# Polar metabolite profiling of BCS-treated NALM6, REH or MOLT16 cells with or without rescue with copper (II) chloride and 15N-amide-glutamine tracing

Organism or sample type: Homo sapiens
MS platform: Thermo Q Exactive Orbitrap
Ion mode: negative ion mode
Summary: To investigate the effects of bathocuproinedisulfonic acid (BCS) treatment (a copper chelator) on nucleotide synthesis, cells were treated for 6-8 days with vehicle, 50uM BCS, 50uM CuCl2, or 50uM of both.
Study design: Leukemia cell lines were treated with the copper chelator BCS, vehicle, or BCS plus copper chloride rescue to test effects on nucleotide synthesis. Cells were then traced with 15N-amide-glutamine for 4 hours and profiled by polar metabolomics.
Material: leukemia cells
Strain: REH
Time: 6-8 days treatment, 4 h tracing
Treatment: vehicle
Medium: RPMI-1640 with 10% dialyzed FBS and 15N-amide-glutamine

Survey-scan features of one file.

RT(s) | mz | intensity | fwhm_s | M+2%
252 | 625.950 | 5.0e6 | 5 | -
253 | 258.004 | 3.3e6 | 19 | -
254 | 427.941 | 1.3e7 | 5 | -
254 | 124.000 | 7.5e6 | 23 | -
254 | 394.753 | 2.9e6 | 39 | -
256 | 153.994 | 1.1e7 | 10 | -
257 | 321.985 | 2.5e6 | 9 | -
257 | 258.092 | 6.8e6 | 15 | -
257 | 257.876 | 4.8e6 | 15 | -
258 | 122.993 | 6.1e7 | 32 | -
258 | 164.990 | 5.5e6 | 157 | -
258 | 106.997 | 4.4e6 | 10 | -
258 | 353.975 | 3.0e6 | 6 | -
260 | 822.911 | 3.8e6 | 17 | -
261 | 261.974 | 4.0e6 | 16 | -
261 | 87.996 | 2.5e6 | 6 | -
263 | 154.998 | 3.0e6 | 19 | -
264 | 382.966 | 2.9e6 | 13 | -
264 | 257.870 | 6.6e6 | 14 | -
266 | 106.997 | 5.2e6 | 9 | -
267 | 154.986 | 1.1e7 | 35 | -
267 | 307.004 | 2.7e6 | 13 | -
267 | 87.997 | 2.7e6 | 7 | -
267 | 277.990 | 2.7e6 | 10 | -
269 | 110.993 | 6.9e7 | 10 | -
269 | 153.994 | 1.1e7 | 10 | -
269 | 257.873 | 7.2e6 | 6 | -
272 | 258.089 | 6.3e6 | 16 | -
273 | 258.094 | 5.4e6 | 7 | -
273 | 306.968 | 3.8e6 | 24 | -
273 | 138.970 | 3.3e6 | 16 | -
274 | 122.993 | 6.8e7 | 16 | -
276 | 168.985 | 1.3e7 | 112 | -
276 | 106.997 | 5.6e6 | 12 | -
276 | 202.988 | 3.9e6 | 26 | -
277 | 110.993 | 6.5e7 | 10 | -
279 | 135.988 | 1.0e7 | 99 | -
279 | 212.019 | 3.1e6 | 44 | -
280 | 306.971 | 3.3e6 | 6 | -
282 | 122.993 | 7.1e7 | 12 | -
282 | 321.985 | 6.9e6 | 3 | -
282 | 410.960 | 4.8e6 | 4 | -
282 | 625.950 | 4.4e6 | 6 | -
282 | 189.980 | 2.9e6 | 28 | -
283 | 245.982 | 1.6e7 | 94 | -
283 | 153.994 | 1.1e7 | 6 | -
283 | 258.004 | 6.7e6 | 15 | -
283 | 175.487 | 5.5e6 | 52 | -
283 | 257.956 | 4.6e6 | 7 | -
283 | 307.004 | 3.7e6 | 15 | -
283 | 395.168 | 3.1e6 | 6 | -
283 | 258.016 | 2.5e6 | 9 | -
285 | 258.025 | 2.8e6 | 6 | -
285 | 154.998 | 2.6e6 | 7 | -
286 | 304.979 | 9.9e6 | 94 | -
286 | 308.991 | 8.0e6 | 87 | -
286 | 394.756 | 4.4e6 | 6 | -
286 | 245.972 | 4.3e6 | 2 | -
286 | 213.983 | 3.8e6 | 6 | -
286 | 87.997 | 3.7e6 | 7 | -
287 | 87.885 | 1.3e7 | 17 | -
287 | 87.884 | 4.7e6 | 16 | -
287 | 139.025 | 3.2e6 | 6 | -
287 | 261.991 | 2.8e6 | 55 | -
287 | 258.029 | 2.7e6 | 5 | -
289 | 153.994 | 1.0e7 | 12 | -
289 | 201.993 | 9.1e6 | 97 | -
289 | 106.997 | 6.5e6 | 7 | -
289 | 87.997 | 3.5e6 | 13 | -
292 | 110.993 | 6.8e7 | 4 | -
292 | 174.985 | 2.5e7 | 100 | -
292 | 258.091 | 8.6e6 | 32 | -
292 | 275.973 | 7.5e6 | 93 | -
292 | 112.989 | 4.4e6 | 91 | -
293 | 172.024 | 1.3e7 | 94 | -
293 | 197.978 | 5.2e6 | 45 | -
293 | 123.988 | 4.6e6 | 73 | -
293 | 214.996 | 3.8e6 | 67 | -
293 | 235.978 | 3.2e6 | 29 | -
295 | 258.094 | 7.3e6 | 10 | -
295 | 174.003 | 4.7e6 | 91 | -
295 | 307.004 | 3.0e6 | 10 | -
295 | 395.178 | 2.9e6 | 13 | -
295 | 625.950 | 2.7e6 | 4 | -
298 | 106.997 | 6.2e6 | 6 | -
298 | 257.960 | 5.3e6 | 30 | -
298 | 201.022 | 5.0e6 | 93 | -
298 | 232.994 | 4.5e6 | 65 | -
298 | 234.970 | 3.9e6 | 44 | -
299 | 153.998 | 4.5e8 | 86 | -
299 | 792.937 | 1.1e8 | 17 | -
299 | 196.980 | 3.9e7 | 100 | -
299 | 155.994 | 1.7e7 | 84 | -
299 | 151.982 | 9.6e6 | 61 | -
299 | 198.003 | 4.3e6 | 91 | -
301 | 193.009 | 1.3e7 | 112 | -
301 | 226.009 | 6.6e6 | 84 | -
301 | 258.012 | 2.9e6 | 6 | -
301 | 139.025 | 2.6e6 | 46 | -
302 | 257.971 | 2.1e7 | 94 | -
302 | 110.993 | 7.6e7 | 19 | -
302 | 232.974 | 3.5e7 | 99 | -
302 | 217.987 | 1.3e7 | 99 | -
302 | 203.996 | 1.0e7 | 93 | -
302 | 277.976 | 8.4e6 | 81 | -
302 | 94.996 | 5.3e6 | 49 | -
302 | 306.968 | 3.3e6 | 7 | -
303 | 122.993 | 7.1e7 | 9 | -
303 | 227.006 | 2.3e7 | 95 | -
303 | 398.956 | 5.2e6 | 13 | -
303 | 176.985 | 2.6e6 | 26 | -
305 | 124.000 | 1.1e7 | 70 | -
305 | 261.997 | 7.1e6 | 12 | -
305 | 394.752 | 4.0e6 | 17 | -
305 | 353.975 | 3.3e6 | 4 | -
305 | 154.995 | 2.7e6 | 12 | -
306 | 261.219 | 4.0e6 | 97 | -
306 | 262.989 | 2.6e6 | 26 | -
306 | 793.939 | 3.4e7 | 17 | -
306 | 214.988 | 4.7e6 | 84 | -
306 | 395.170 | 4.4e6 | 8 | -
306 | 197.482 | 4.3e6 | 65 | -
308 | 124.996 | 1.4e7 | 118 | -
308 | 154.998 | 3.8e6 | 22 | -
308 | 262.984 | 3.2e6 | 28 | -
308 | 258.025 | 3.1e6 | 11 | -
308 | 175.983 | 2.7e6 | 19 | -
309 | 395.000 | 7.0e6 | 57 | -
309 | 395.008 | 3.6e6 | 12 | -
309 | 87.885 | 2.3e7 | 16 | -
309 | 257.993 | 1.8e7 | 15 | -
309 | 153.994 | 1.2e7 | 7 | -
309 | 794.937 | 1.1e7 | 17 | -
309 | 98.743 | 6.1e6 | 62 | -
309 | 87.997 | 5.6e6 | 10 | -
309 | 94.996 | 4.5e6 | 9 | -
309 | 205.975 | 3.7e6 | 57 | -
309 | 173.008 | 3.2e6 | 17 | -
311 | 170.996 | 1.2e7 | 94 | -
311 | 258.008 | 3.9e6 | 39 | -
311 | 184.024 | 3.7e6 | 26 | -
311 | 154.997 | 3.4e6 | 10 | -
311 | 82.996 | 3.1e6 | 17 | -
312 | 350.976 | 2.1e8 | 98 | -
312 | 260.988 | 3.7e7 | 94 | -
312 | 233.982 | 2.7e7 | 99 | -
312 | 206.991 | 3.4e6 | 64 | -
314 | 352.981 | 3.6e6 | 22 | -
315 | 202.988 | 4.0e6 | 55 | -
315 | 200.014 | 3.2e6 | 80 | -
315 | 153.990 | 2.9e6 | 10 | -
315 | 241.975 | 2.6e6 | 8 | -
317 | 261.981 | 3.0e7 | 90 | -
317 | 123.996 | 6.5e6 | 25 | -
317 | 106.997 | 6.1e6 | 7 | -
317 | 177.980 | 5.3e6 | 96 | -
317 | 306.967 | 4.6e6 | 13 | -
317 | 138.993 | 3.7e6 | 10 | -
318 | 352.971 | 1.9e7 | 95 | -
318 | 154.986 | 1.3e7 | 73 | -
318 | 151.982 | 1.1e7 | 32 | -
318 | 185.970 | 6.0e6 | 84 | -
318 | 398.967 | 5.9e6 | 6 | -
318 | 395.175 | 5.6e6 | 10 | -
318 | 307.004 | 4.3e6 | 33 | -
318 | 198.015 | 3.1e6 | 13 | -
318 | 394.916 | 2.6e6 | 6 | -
319 | 155.002 | 2.7e7 | 93 | -
319 | 164.019 | 4.0e6 | 52 | -
319 | 321.985 | 3.5e6 | 8 | -
319 | 277.990 | 3.4e6 | 16 | -
321 | 162.003 | 7.3e6 | 87 | -
322 | 213.993 | 2.7e7 | 93 | -
322 | 274.981 | 1.1e7 | 90 | -
322 | 175.011 | 8.9e6 | 83 | -
322 | 229.017 | 3.5e6 | 6 | -
322 | 260.969 | 3.2e6 | 5 | -
323 | 257.982 | 3.7e9 | 98 | 10
323 | 229.987 | 3.2e8 | 98 | 11
323 | 242.983 | 2.5e7 | 93 | -
323 | 230.982 | 1.2e7 | 71 | -
324 | 138.988 | 5.3e8 | 99 | -
324 | 197.988 | 2.0e8 | 107 | -
324 | 307.990 | 8.3e7 | 91 | -
324 | 200.019 | 3.2e7 | 99 | -
324 | 394.987 | 1.0e7 | 36 | -
324 | 215.995 | 9.0e6 | 94 | -
324 | 154.964 | 6.7e6 | 29 | -
324 | 234.986 | 3.7e6 | 84 | -
324 | 228.997 | 3.5e6 | 7 | -
324 | 206.991 | 2.9e6 | 7 | -
325 | 152.990 | 2.2e8 | 112 | -
325 | 351.979 | 2.9e7 | 98 | -
327 | 790.939 | 4.7e8 | 12 | 22
327 | 308.982 | 5.7e7 | 87 | 3
327 | 171.989 | 9.6e6 | 93 | -
327 | 256.974 | 7.9e6 | 12 | -
327 | 87.997 | 6.5e6 | 6 | -
327 | 261.974 | 5.7e6 | 10 | -
327 | 175.487 | 3.8e6 | 20 | -
